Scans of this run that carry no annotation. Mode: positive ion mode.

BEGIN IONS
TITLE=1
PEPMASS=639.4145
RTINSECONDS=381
553.303 100
86.094 39
556.336 38
131.071 33
133.081 32
149.105 32
362.178 31
532.524 30
379.152 28
554.296 28
315.216 27
543.124 26
85.064 24
190.053 24
END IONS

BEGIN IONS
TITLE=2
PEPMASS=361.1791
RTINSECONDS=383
361.181 100
359.256 18
133.029 10
147.031 10
118.093 10
313.266 8
140.984 8
320.243 7
87.042 7
323.237 7
359.216 6
147.121 6
283.257 6
312.837 6
END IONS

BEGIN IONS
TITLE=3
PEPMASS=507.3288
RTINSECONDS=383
507.335 100
86.099 16
155.067 10
386.706 10
504.230 9
267.070 9
128.952 9
422.332 9
487.350 8
505.312 8
318.987 8
407.815 8
244.913 7
421.212 7
END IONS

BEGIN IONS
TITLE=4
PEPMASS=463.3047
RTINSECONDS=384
463.301 100
324.251 4
243.973 3
255.196 3
220.069 3
244.158 3
242.283 3
177.104 3
441.080 3
461.192 3
297.084 2
133.087 2
147.125 2
89.060 2
END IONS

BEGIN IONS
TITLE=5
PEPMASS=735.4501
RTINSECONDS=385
735.452 100
690.442 10
689.439 9
474.870 8
130.075 8
598.612 8
136.084 7
236.889 7
608.384 6
635.515 6
733.423 6
476.935 6
231.000 6
731.444 6
END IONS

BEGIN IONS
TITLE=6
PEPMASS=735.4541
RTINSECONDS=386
735.446 100
631.405 14
732.479 12
81.073 11
733.409 10
204.081 10
730.336 10
409.345 8
241.102 8
453.347 8
239.117 8
553.127 8
437.195 8
409.444 7
END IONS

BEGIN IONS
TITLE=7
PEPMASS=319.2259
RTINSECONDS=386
319.224 100
206.964 10
236.804 10
95.020 9
200.167 8
317.123 7
134.998 6
203.006 5
265.239 5
END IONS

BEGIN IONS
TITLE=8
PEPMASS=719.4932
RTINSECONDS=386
719.498 100
418.288 6
117.091 5
716.544 5
543.233 4
242.291 4
417.206 4
175.134 4
209.155 3
398.840 3
623.793 3
480.176 3
715.503 3
354.783 3
END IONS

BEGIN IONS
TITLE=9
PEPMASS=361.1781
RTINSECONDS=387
361.177 100
136.124 6
166.174 4
129.075 4
317.081 4
327.263 4
341.250 4
149.026 3
133.032 3
251.240 3
168.963 3
319.222 3
229.151 3
359.212 3
END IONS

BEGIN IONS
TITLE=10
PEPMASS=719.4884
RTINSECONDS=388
719.491 100
421.242 8
242.283 7
716.500 7
717.530 6
279.137 5
197.131 4
121.083 4
467.308 4
89.055 4
649.427 4
677.435 3
446.284 3
383.897 3
END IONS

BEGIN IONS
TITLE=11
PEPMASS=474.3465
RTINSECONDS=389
117.090 100
175.134 86
233.174 51
419.231 37
307.112 25
363.162 19
166.132 16
364.174 16
420.239 15
146.113 14
251.046 14
99.084 11
309.205 10
367.274 10
END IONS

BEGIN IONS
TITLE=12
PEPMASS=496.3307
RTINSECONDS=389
496.330 100
170.920 8
327.205 7
273.200 6
165.076 6
117.092 6
176.104 6
435.199 6
435.239 5
176.139 5
494.570 5
175.128 4
227.201 4
270.946 4
END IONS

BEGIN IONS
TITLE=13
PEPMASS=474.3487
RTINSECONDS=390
117.091 100
175.135 38
363.172 14
419.236 14
307.108 14
204.152 12
233.177 11
146.114 11
210.117 6
108.081 5
291.225 5
101.101 5
118.094 5
251.046 5
END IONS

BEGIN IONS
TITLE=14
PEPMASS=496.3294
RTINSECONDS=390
496.330 100
175.133 5
244.178 5
493.823 4
437.211 4
422.181 4
211.010 4
365.216 4
313.196 4
332.180 3
99.079 3
157.128 3
486.821 3
491.163 3
END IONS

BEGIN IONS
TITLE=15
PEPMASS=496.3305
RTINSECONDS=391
496.332 100
175.132 5
118.096 5
493.326 4
87.043 3
485.834 3
117.092 3
224.059 2
233.173 2
331.712 2
186.120 2
209.155 2
437.409 2
117.065 2
END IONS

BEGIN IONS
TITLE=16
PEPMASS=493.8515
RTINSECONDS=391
117.094 100
261.048 45
185.019 44
186.124 35
163.039 33
349.252 32
432.289 30
186.846 28
331.215 28
302.711 27
447.265 27
172.986 26
299.038 26
307.113 24
END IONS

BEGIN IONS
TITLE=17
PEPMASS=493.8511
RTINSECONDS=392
117.090 100
186.122 70
99.082 58
233.179 52
215.153 50
400.964 44
389.248 35
99.042 34
175.140 34
458.027 33
464.975 31
447.290 27
291.233 26
244.964 23
END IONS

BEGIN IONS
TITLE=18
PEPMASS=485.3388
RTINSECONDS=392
117.092 100
175.130 37
186.126 33
99.078 14
81.030 13
118.092 13
77.067 10
233.173 9
371.246 9
157.104 9
206.144 7
283.177 7
164.106 7
465.395 7
END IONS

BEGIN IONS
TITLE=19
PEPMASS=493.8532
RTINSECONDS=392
117.093 100
186.124 85
99.040 54
251.055 36
291.212 32
316.151 29
475.306 28
99.115 28
273.170 26
300.044 26
491.312 26
204.027 25
332.221 25
367.278 25
END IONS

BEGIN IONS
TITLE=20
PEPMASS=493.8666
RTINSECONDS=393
215.144 100
186.126 79
133.084 68
203.112 63
207.171 52
164.926 51
81.032 48
117.093 48
419.257 46
487.264 46
233.173 44
336.226 44
118.099 41
171.017 41
END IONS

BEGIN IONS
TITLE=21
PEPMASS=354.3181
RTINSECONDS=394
354.323 100
331.299 73
95.016 41
117.077 33
147.085 33
313.292 32
333.309 30
151.152 26
332.302 25
290.075 24
132.088 24
333.217 23
131.091 22
107.055 19
END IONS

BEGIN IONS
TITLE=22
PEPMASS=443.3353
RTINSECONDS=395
443.336 100
119.084 9
357.191 7
428.220 6
427.320 6
319.151 5
321.251 5
441.320 5
441.042 4
421.007 3
END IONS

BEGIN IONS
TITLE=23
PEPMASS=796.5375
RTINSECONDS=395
796.549 100
793.488 81
712.004 20
793.305 18
183.215 18
243.293 16
293.228 16
755.510 16
593.507 15
613.298 15
87.079 14
291.882 14
328.911 13
580.955 13
END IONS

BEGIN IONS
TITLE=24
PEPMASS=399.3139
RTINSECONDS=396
399.310 100
381.292 10
133.977 7
199.012 6
165.090 5
366.976 5
137.058 4
187.144 4
378.003 4
245.940 4
379.310 4
380.320 4
135.048 4
193.195 4
END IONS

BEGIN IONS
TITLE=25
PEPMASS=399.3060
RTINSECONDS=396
399.308 100
283.259 10
397.287 8
397.338 6
376.000 5
376.891 5
296.295 4
243.999 4
246.927 4
169.125 4
397.234 3
254.966 3
END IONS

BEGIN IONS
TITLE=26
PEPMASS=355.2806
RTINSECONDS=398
355.282 100
331.304 61
131.087 10
332.300 9
145.105 8
127.097 8
294.679 8
313.288 7
75.024 7
270.293 7
149.095 6
99.059 6
349.314 6
353.279 6
END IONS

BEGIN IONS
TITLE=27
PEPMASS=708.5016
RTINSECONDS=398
708.502 100
242.288 53
530.880 26
461.319 24
705.454 23
167.010 22
89.060 19
251.124 17
243.288 16
355.271 15
607.380 15
249.125 14
331.308 14
396.235 14
END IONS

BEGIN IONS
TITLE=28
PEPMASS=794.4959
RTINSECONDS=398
794.498 100
747.491 33
792.105 16
748.495 15
259.171 14
657.082 13
411.160 12
493.332 11
242.276 11
261.108 11
255.209 10
790.620 10
402.262 9
499.277 9
END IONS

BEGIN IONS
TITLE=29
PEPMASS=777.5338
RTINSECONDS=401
777.539 100
773.589 17
242.284 9
774.575 9
325.197 9
176.098 8
458.263 8
485.130 6
758.473 6
113.137 6
115.076 6
85.103 6
442.989 5
740.910 5
END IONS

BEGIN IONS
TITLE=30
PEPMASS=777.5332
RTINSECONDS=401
777.533 100
773.588 7
417.164 4
444.930 4
773.531 4
735.473 3
775.500 3
84.085 3
273.215 3
599.749 3
357.291 3
184.215 3
775.591 2
501.263 2
END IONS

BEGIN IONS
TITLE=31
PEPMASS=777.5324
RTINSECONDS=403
777.534 100
178.111 4
735.483 4
720.369 4
677.215 3
773.573 3
659.369 3
175.134 3
253.140 3
329.826 3
512.724 3
622.026 3
366.240 2
736.483 2
END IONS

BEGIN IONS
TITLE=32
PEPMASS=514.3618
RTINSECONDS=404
117.089 100
175.132 43
233.175 39
186.126 24
81.030 22
118.095 22
429.288 14
137.105 14
215.147 12
101.098 10
142.028 10
328.759 9
389.247 9
115.071 8
END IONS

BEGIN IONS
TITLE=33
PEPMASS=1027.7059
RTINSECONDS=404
1027.711 100
1023.753 5
978.218 3
1024.786 2
81.036 2
683.391 2
1025.777 2
334.181 2
270.099 2
387.139 2
855.259 2
740.422 1
506.343 1
864.582 1
END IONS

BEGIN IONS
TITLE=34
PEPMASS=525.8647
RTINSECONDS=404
509.404 100
133.088 59
175.130 57
327.201 40
331.205 37
117.092 33
503.340 24
102.062 20
234.180 19
271.270 19
186.123 18
273.193 18
495.203 18
372.240 17
END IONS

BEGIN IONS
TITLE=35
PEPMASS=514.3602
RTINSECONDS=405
117.091 100
186.124 37
81.030 22
175.134 18
157.102 12
233.174 11
176.136 9
135.103 8
142.027 8
447.293 8
244.166 7
255.157 7
291.213 7
487.322 7
END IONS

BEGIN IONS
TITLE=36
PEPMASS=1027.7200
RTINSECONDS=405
1027.710 100
1023.753 5
1025.715 4
1025.495 3
1008.563 3
1024.789 3
228.135 3
562.075 2
804.779 2
778.535 2
453.294 2
313.297 2
1026.213 2
986.029 2
END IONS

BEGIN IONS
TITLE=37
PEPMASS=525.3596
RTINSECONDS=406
509.405 100
133.092 53
327.197 51
186.125 50
510.401 31
104.110 30
265.111 29
514.854 28
119.088 27
450.281 26
372.241 25
242.132 24
117.091 24
204.919 24
END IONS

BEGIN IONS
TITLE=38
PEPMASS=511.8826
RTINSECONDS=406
117.090 100
175.134 57
81.031 35
327.197 27
186.127 20
133.085 19
177.112 14
313.194 14
509.417 13
243.298 12
273.191 12
330.205 12
244.187 12
244.879 11
END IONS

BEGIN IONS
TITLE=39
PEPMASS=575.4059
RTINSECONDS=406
575.410 100
242.281 7
243.283 5
573.359 3
259.125 3
287.948 3
532.348 2
477.308 2
572.470 2
329.962 2
320.232 2
531.318 2
413.278 2
572.027 2
END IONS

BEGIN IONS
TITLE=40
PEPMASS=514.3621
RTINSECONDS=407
117.091 100
233.176 52
81.033 36
175.130 28
215.149 24
291.213 24
186.128 23
135.098 18
224.174 16
475.299 16
505.339 15
389.251 14
142.023 12
118.095 12
END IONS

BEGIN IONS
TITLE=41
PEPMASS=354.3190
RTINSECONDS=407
331.304 100
77.005 74
354.319 58
131.089 54
332.283 42
227.181 30
313.310 29
95.015 24
119.072 24
135.080 21
331.690 20
131.054 18
349.316 18
162.018 17
END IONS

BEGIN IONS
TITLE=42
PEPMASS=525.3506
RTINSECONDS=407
525.352 100
509.408 18
133.086 12
186.123 7
117.090 6
175.129 6
177.108 5
244.170 5
327.204 5
510.403 5
157.104 4
215.151 4
402.228 4
145.132 4
END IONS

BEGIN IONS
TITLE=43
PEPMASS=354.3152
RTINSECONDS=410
331.307 100
354.318 93
313.291 40
332.316 39
349.312 27
77.005 25
149.098 24
282.296 23
238.882 22
131.090 22
95.017 21
97.102 21
127.093 21
205.963 20
END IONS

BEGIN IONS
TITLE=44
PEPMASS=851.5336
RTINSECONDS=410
851.540 100
805.537 25
670.210 9
583.676 9
729.936 9
848.609 8
310.885 8
409.170 7
197.130 7
453.346 7
463.173 7
87.043 7
732.183 6
292.154 6
END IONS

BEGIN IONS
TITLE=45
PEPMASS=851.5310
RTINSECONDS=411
851.535 100
203.128 10
805.515 9
847.586 7
289.068 6
747.478 5
125.032 5
762.025 5
492.780 4
805.606 4
747.411 4
723.260 4
697.424 3
777.434 3
END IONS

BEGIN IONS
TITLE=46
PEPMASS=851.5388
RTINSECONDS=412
851.531 100
805.522 19
87.043 17
806.535 9
840.837 8
155.072 6
807.566 6
848.595 5
275.144 5
847.585 5
689.430 5
134.962 4
201.122 4
297.951 4
END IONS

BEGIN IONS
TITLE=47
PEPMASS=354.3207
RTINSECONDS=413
331.302 100
354.320 46
332.304 41
313.290 36
349.310 21
95.017 19
77.006 14
83.083 9
85.099 8
116.056 8
313.230 7
93.038 7
79.055 6
96.015 6
END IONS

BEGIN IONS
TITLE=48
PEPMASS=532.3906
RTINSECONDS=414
117.091 100
532.393 77
233.175 73
175.133 55
115.074 28
133.090 16
175.099 15
234.173 14
275.126 13
214.844 13
99.079 12
146.115 12
146.044 12
243.285 12
END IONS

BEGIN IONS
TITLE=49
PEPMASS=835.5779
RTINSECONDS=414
835.575 100
126.056 8
831.666 7
120.081 6
87.044 6
833.411 6
157.123 5
374.983 5
86.096 5
790.051 5
623.860 5
146.078 4
793.517 4
139.074 4
END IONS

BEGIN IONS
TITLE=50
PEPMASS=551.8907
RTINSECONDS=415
175.132 100
117.091 80
371.240 71
355.079 65
302.208 61
504.304 61
233.178 59
100.044 57
453.365 57
528.249 57
131.068 55
255.143 51
495.835 51
114.947 49
END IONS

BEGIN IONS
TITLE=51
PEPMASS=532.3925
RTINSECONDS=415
117.091 100
175.133 86
233.175 62
532.394 36
115.075 21
291.214 21
146.113 14
234.174 14
349.266 13
203.757 12
367.266 11
408.290 11
350.255 10
117.056 10
END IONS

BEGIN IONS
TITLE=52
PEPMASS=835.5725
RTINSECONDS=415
835.573 100
590.308 5
634.857 4
446.131 4
101.057 3
243.290 3
797.588 3
384.233 3
291.219 3
793.515 3
187.142 2
285.006 2
457.056 2
689.254 2
END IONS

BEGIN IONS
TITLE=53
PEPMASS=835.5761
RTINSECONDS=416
835.578 100
554.351 4
793.539 4
833.286 3
702.933 3
735.828 3
832.659 3
419.207 2
833.459 2
833.639 2
497.222 2
560.049 2
735.485 2
832.618 2
END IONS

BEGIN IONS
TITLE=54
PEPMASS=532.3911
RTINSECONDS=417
117.090 100
175.133 50
233.175 16
157.123 11
146.114 10
204.153 10
118.094 10
291.216 9
532.384 7
99.083 6
101.095 6
176.138 5
166.128 5
146.093 4
END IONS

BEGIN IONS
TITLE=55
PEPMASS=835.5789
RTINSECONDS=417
835.577 100
793.522 4
802.476 4
319.218 3
796.969 2
175.134 2
213.109 2
597.380 2
807.765 2
831.642 2
431.746 2
812.078 2
701.926 2
322.204 2
END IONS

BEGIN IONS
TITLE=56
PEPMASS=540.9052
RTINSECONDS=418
175.133 100
117.092 90
233.173 54
186.126 37
99.081 35
81.031 34
157.108 22
215.145 21
244.166 17
251.198 16
532.391 15
204.150 15
291.219 14
313.202 13
END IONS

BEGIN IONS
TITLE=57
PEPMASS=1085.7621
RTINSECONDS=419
1085.751 100
175.138 4
1081.784 4
1081.821 4
227.122 3
1082.828 3
468.021 2
492.734 2
959.795 2
213.803 2
242.275 2
234.173 2
292.206 2
992.304 2
END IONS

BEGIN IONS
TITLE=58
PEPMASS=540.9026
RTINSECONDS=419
117.092 100
175.136 61
186.124 41
389.252 20
313.197 16
523.386 15
81.032 13
503.338 13
166.130 12
255.163 12
349.257 11
176.143 10
233.171 10
302.207 10
END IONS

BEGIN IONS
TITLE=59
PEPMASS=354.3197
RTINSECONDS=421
331.306 100
338.350 45
354.319 44
313.288 36
332.301 22
349.314 22
131.085 17
95.015 16
251.274 16
313.318 14
125.097 12
76.025 11
117.074 11
132.096 11
END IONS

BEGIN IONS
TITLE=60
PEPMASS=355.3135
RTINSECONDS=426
338.342 100
331.304 70
313.292 26
339.348 22
310.313 13
332.307 11
303.306 10
117.073 9
135.119 9
147.084 8
123.117 8
77.006 8
93.038 7
207.211 7
END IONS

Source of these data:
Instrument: maXis
Study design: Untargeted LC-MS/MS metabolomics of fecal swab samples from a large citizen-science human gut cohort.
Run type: blank
Dataset: AmericanGut3K dataset
Accession: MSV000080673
